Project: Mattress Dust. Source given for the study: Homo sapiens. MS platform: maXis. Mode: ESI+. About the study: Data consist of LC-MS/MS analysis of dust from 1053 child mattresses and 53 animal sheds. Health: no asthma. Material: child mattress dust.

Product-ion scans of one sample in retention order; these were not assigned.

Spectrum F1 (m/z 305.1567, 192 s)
strong (>30%): 305.156
medium (5-30%): 193.077 194.084 195.088 226.073 275.047 303.026
weak (<5%): 152.036 166.070 184.017 193.020 196.093 211.085 227.074 249.032 266.034 276.051 281.023 284.002 284.045 285.057 302.058

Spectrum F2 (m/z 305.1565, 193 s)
strong (>30%): 194.082 305.156
medium (5-30%): 184.017 193.020 193.075 195.089 226.072 275.046 276.048 281.027 285.050 302.016 303.024
weak (<5%): 166.063 196.092 211.085 266.034 267.043 273.029 284.003 284.044 294.018

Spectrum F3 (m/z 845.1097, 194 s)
strong (>30%): 275.048 297.028
medium (5-30%): 276.047 298.031 299.021 319.011 605.052
weak (<5%): 277.044

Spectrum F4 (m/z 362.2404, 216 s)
strong (>30%): 362.240
weak (<5%): 361.176

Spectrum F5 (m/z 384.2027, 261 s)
strong (>30%): 384.200
medium (5-30%): 382.189

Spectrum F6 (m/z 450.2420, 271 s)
strong (>30%): 450.242
medium (5-30%): 191.042 233.063 447.237 447.721
weak (<5%): 425.215

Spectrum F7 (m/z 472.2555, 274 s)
strong (>30%): 472.254
medium (5-30%): 133.085 469.746
weak (<5%): 177.110 233.070 262.127 469.240

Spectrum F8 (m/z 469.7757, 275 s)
strong (>30%): 133.084 144.072 177.112 196.078 233.071 277.096

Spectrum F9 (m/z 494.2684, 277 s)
strong (>30%): 494.269
medium (5-30%): 144.077 491.265 491.759
weak (<5%): 133.086 166.088 177.109 221.141 262.121 492.256

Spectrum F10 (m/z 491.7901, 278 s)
strong (>30%): 133.086 144.076 177.111 188.101 221.135 240.111 469.257

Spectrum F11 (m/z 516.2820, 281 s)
strong (>30%): 516.282
medium (5-30%): 177.114 513.774
weak (<5%): 133.087 144.076 166.091 513.260 514.259

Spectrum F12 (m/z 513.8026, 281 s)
strong (>30%): 133.084 166.087 174.076 177.113 240.111

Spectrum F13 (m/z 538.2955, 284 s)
strong (>30%): 538.296
medium (5-30%): 144.075
weak (<5%): 166.087 177.113 188.103

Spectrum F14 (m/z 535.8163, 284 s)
strong (>30%): 133.087 144.076 177.113

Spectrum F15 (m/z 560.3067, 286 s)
strong (>30%): 560.307
medium (5-30%): 177.111
weak (<5%): 133.083 144.076 166.089 557.310 557.797 558.291

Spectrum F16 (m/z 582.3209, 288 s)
strong (>30%): 582.322
medium (5-30%): 133.085 177.111
weak (<5%): 579.318

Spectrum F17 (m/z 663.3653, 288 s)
strong (>30%): 663.365
medium (5-30%): 133.085 393.214 569.314 660.363 660.861 661.859

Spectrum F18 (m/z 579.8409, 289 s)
strong (>30%): 133.085 144.075 166.089 177.110 188.101

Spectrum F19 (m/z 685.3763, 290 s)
strong (>30%): 685.380
medium (5-30%): 437.238 525.300 569.314 682.376 683.381
weak (<5%): 133.088 660.331

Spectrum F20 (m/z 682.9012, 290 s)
strong (>30%): 133.084 177.108 481.269 525.290 569.311 581.316 585.276 613.335 625.343

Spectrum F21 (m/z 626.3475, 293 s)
strong (>30%): 626.348
medium (5-30%): 133.084 177.113 188.102

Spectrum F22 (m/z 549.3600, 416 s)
strong (>30%): 549.360
weak (<5%): 547.387

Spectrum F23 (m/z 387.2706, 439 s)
strong (>30%): 387.270
medium (5-30%): 136.921 154.931 172.943 254.247 255.247 268.262 323.119

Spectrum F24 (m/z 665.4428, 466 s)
strong (>30%): 665.444
weak (<5%): 355.154

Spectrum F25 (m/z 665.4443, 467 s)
strong (>30%): 665.445

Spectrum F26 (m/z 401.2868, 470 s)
strong (>30%): 296.293 401.286
medium (5-30%): 297.296

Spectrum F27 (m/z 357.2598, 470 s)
strong (>30%): 357.260
medium (5-30%): 282.281 296.293 297.293
weak (<5%): 130.050 148.057

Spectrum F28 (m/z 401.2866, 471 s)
strong (>30%): 296.293 401.286
medium (5-30%): 297.296
weak (<5%): 298.296

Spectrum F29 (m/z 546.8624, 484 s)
strong (>30%): 133.085 144.074 177.111 188.100 289.160 333.189 485.246

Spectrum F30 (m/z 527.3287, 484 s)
strong (>30%): 527.327
medium (5-30%): 133.083 177.110 333.185
weak (<5%): 144.074 221.141 289.162 487.227 524.826 525.311

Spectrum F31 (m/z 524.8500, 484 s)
strong (>30%): 133.085 144.076 177.111 184.072 188.101 289.157 333.188 482.215 487.235 522.357
medium (5-30%): 104.109 125.001 377.202 385.286

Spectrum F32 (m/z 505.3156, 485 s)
strong (>30%): 505.313
medium (5-30%): 177.112
weak (<5%): 133.085 144.075 166.085 295.309 333.188 371.162 375.201 377.214 442.152 502.314 502.813 503.348

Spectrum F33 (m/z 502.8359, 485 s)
strong (>30%): 133.086 144.077 289.158 333.183
medium (5-30%): 166.086 177.109 188.103 206.990 221.134 277.084 375.202 419.221 420.231 421.226 460.164

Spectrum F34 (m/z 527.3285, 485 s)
strong (>30%): 527.326
medium (5-30%): 144.077
weak (<5%): 177.110 333.184 487.243

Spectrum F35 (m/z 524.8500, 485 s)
strong (>30%): 133.086 144.076 177.111 184.071 221.136 289.158 333.186 377.216 385.293 401.250

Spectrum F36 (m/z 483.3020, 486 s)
strong (>30%): 483.301
medium (5-30%): 133.084 166.088 177.109 287.190 289.163 375.236 401.253 480.796 481.207
weak (<5%): 144.078 357.230 377.213 419.272 480.295

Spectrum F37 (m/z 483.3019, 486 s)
strong (>30%): 483.300
medium (5-30%): 133.086 177.113 289.162 480.295
weak (<5%): 142.938 144.074 261.169 331.211 333.190 363.157 375.246 401.262 480.792 481.210

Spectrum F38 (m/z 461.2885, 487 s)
strong (>30%): 461.287
medium (5-30%): 333.180 385.291 458.283 459.322
weak (<5%): 133.086 144.076 177.112 268.298 419.218 459.287

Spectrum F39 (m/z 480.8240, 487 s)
strong (>30%): 133.084 144.076 177.114 289.154 333.183 375.201 401.255 419.258

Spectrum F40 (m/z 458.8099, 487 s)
strong (>30%): 133.084 136.920 144.077 154.930 166.088 177.112 289.160 326.300 333.187 375.197 436.270

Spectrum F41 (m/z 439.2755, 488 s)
strong (>30%): 439.277
medium (5-30%): 133.083 177.110 333.184 436.772

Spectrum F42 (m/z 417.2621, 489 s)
strong (>30%): 136.919 154.931 415.301 417.265
medium (5-30%): 147.038 289.160

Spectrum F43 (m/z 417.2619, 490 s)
strong (>30%): 136.921 172.943 369.161 415.298 417.263
medium (5-30%): 133.083 154.930

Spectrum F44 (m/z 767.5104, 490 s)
strong (>30%): 767.511
medium (5-30%): 765.421

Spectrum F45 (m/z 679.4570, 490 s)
strong (>30%): 679.458
medium (5-30%): 677.364

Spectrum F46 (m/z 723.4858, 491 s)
strong (>30%): 723.485
medium (5-30%): 721.389

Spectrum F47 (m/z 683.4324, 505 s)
strong (>30%): 683.434
weak (<5%): 597.322

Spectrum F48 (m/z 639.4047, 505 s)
strong (>30%): 639.408
weak (<5%): 553.297

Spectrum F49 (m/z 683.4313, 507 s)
strong (>30%): 683.434
weak (<5%): 435.226

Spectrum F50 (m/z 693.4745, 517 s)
strong (>30%): 693.476
weak (<5%): 133.085

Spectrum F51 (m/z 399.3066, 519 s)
strong (>30%): 399.307
medium (5-30%): 309.275 310.307 397.284
weak (<5%): 311.309

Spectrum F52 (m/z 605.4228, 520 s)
strong (>30%): 605.422
weak (<5%): 604.396

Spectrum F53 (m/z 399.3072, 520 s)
strong (>30%): 399.307
medium (5-30%): 309.276 310.308 397.294

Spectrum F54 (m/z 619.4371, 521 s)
strong (>30%): 619.436

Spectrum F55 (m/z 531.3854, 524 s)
strong (>30%): 531.385

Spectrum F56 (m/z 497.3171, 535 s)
strong (>30%): 497.317
medium (5-30%): 177.113 188.098 333.191 377.214 494.301 494.819

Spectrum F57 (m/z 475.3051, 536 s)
strong (>30%): 475.303
medium (5-30%): 133.086 177.112 289.158 333.189 437.233 472.297 473.341

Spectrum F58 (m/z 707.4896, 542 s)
strong (>30%): 707.490

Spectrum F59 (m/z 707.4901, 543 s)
strong (>30%): 707.490

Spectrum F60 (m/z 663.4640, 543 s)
strong (>30%): 663.465

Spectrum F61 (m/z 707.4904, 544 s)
strong (>30%): 707.492

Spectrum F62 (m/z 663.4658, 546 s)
strong (>30%): 663.466
weak (<5%): 663.255

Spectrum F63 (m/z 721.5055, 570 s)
strong (>30%): 721.504
weak (<5%): 283.258
